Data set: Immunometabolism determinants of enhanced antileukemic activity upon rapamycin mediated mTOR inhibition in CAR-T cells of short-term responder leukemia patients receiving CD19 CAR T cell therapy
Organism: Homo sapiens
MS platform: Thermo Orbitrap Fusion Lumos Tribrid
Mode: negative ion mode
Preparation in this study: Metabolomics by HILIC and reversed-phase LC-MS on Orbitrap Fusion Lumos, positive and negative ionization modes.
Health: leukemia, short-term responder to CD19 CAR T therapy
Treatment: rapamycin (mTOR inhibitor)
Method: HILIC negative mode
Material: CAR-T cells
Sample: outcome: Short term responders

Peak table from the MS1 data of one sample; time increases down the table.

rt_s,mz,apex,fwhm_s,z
505,313.9311,1.8e5,21,-
505,166.0180,1.7e5,13,-
505,96.9763,1.4e5,34,-
505,278.0005,1.1e5,24,-
505,237.9498,9.5e4,28,-
505,119.9470,8.3e4,9,-
505,174.9539,7.8e4,29,-
505,288.9088,7.6e4,9,-
505,286.9509,4.6e4,22,-
505,286.9120,1.5e5,12,-
506,154.9474,8.5e4,29,-
506,116.9725,5.0e4,10,-
506,234.9209,4.6e4,24,-
506,196.9944,1.7e5,148,-
506,156.9976,8.0e4,36,-
506,98.9720,6.7e4,26,-
506,232.9793,5.0e4,16,-
506,127.0013,4.7e4,30,-
506,173.9575,4.5e4,30,-
508,222.1347,5.1e5,5,1
508,265.0500,6.8e4,15,-
508,287.9790,7.0e4,26,-
508,116.9341,5.6e4,3,-
509,273.9787,8.4e4,23,-
509,480.3100,7.6e4,4,1
509,144.9235,4.6e4,21,-
509,178.0510,2.9e5,5,1
509,115.9207,6.2e4,25,-
510,100.9336,1.2e5,22,-
511,759.5191,5.4e4,5,1
511,118.9269,6.7e4,30,-
511,255.0471,5.7e4,14,-
512,134.8947,5.6e5,5,-
512,194.9059,2.1e5,32,-
512,152.0023,1.4e5,7,-
512,175.0183,4.7e4,13,-
512,208.9345,5.0e5,15,-
512,210.9313,2.7e5,4,-
512,161.9136,1.1e5,30,-
512,788.5454,8.2e4,5,1
